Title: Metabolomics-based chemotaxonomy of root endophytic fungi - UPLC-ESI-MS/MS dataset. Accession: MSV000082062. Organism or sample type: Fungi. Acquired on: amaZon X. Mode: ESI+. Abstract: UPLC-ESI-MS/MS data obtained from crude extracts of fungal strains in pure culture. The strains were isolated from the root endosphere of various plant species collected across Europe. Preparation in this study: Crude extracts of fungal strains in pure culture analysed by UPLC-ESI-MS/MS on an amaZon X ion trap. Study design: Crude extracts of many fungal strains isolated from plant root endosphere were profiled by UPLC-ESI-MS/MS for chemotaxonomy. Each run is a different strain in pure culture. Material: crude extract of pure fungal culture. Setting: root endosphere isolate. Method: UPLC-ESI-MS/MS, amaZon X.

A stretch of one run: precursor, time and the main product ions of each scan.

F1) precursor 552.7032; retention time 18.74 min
mz,intensity
361.872,100
552.700,26
491.988,26
491.014,22
495.129,20
473.198,18
523.718,17
493.190,16
493.761,15
521.343,15
471.975,13
529.405,13
494.027,11
497.172,11
524.147,11
498.447,11
500.474,10
494.672,10
530.538,10
523.053,10
492.440,9
523.304,9

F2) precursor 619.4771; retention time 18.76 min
mz,intensity
499.342,100
500.300,20
437.096,13
601.009,9
521.625,8
539.205,8
519.778,8
574.016,7
563.813,7
601.995,7
594.953,7
574.515,7
557.841,7
600.471,7
594.554,7
500.544,7
504.930,7
559.414,6
596.783,6
527.879,6
379.085,6
560.045,6

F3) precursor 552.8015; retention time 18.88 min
mz,intensity
361.884,100
493.070,33
522.724,31
491.798,27
493.841,25
465.075,21
473.157,19
472.728,18
531.232,17
523.166,17
497.239,17
491.135,17
492.088,16
492.329,16
515.898,15
533.107,14
478.163,14
473.399,13
500.566,13
504.207,13
525.234,13
496.062,12

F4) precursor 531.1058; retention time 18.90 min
mz,intensity
515.444,100
513.737,76
519.036,43
513.293,42
508.577,36
520.684,35
472.199,35
502.663,31
516.324,30
489.975,30
511.293,29
471.162,29
480.694,28
514.595,26
506.304,25
452.286,24
493.422,24
511.887,24
493.011,23
441.119,23
332.181,22
484.092,22

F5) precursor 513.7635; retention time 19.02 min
mz,intensity
485.653,100
489.451,63
488.112,58
454.118,55
494.762,55
502.418,54
487.118,45
471.153,44
485.076,43
478.554,43
503.994,41
350.054,41
488.692,40
506.655,38
484.708,37
486.003,37
507.690,35
458.430,35
490.326,35
499.594,35
467.695,35
468.940,34

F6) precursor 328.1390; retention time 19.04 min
mz,intensity
238.047,100
324.317,97
209.946,93
238.883,72
303.804,61
311.032,55
308.167,47
213.145,45
293.115,44
197.897,43
247.183,38
225.022,38
243.805,36
197.147,28
155.959,27
169.084,24
271.141,22
275.022,21
264.896,21
209.085,20
306.785,19
311.372,18

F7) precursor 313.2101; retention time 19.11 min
mz,intensity
267.113,100
295.182,80
109.042,69
253.176,56
228.104,53
227.194,44
302.147,36
277.209,36
145.118,34
132.991,32
293.280,31
251.089,27
171.129,26
151.063,22
203.053,21
241.147,21
173.067,20
254.172,19
268.242,19
289.878,19
293.118,17
302.835,16

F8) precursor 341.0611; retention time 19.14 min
mz,intensity
317.948,100
149.085,90
322.091,78
265.176,78
323.302,77
334.772,72
285.274,71
208.990,67
163.074,56
109.055,55
247.991,55
295.127,53
321.395,52
325.928,49
311.184,45
150.991,45
317.178,45
189.048,45
165.084,44
175.055,43
194.147,40
321.161,40

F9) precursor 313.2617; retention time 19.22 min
mz,intensity
295.188,100
253.085,93
191.092,92
237.201,85
268.081,83
221.167,78
137.084,78
197.059,75
149.085,70
257.278,67
225.088,64
297.209,59
258.205,52
201.235,52
219.146,46
294.272,46
123.107,45
299.952,42
227.043,40
290.846,40
289.775,38
198.928,36

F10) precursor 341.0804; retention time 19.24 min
mz,intensity
265.188,100
227.147,60
111.125,48
319.703,45
307.928,38
318.674,34
321.149,32
338.937,31
321.994,28
310.928,27
135.127,26
121.078,25
317.959,25
299.004,23
248.209,22
164.079,21
313.147,21
297.210,21
294.834,21
324.240,21
330.086,20
109.111,19

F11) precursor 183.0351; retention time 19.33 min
mz,intensity
141.893,100
163.925,83
126.991,53
162.958,36
122.990,36
161.178,31
158.015,20
163.156,19
111.000,12

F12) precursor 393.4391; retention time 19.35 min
mz,intensity
268.107,100
269.242,50
331.921,25
211.083,24
297.181,18
267.086,17
279.053,16
265.114,16
227.161,16
242.053,15
352.026,15
384.054,15
367.928,15
148.946,14
356.428,14
251.073,13
381.377,13
245.210,13
225.192,11
325.116,11
114.147,10
375.239,10
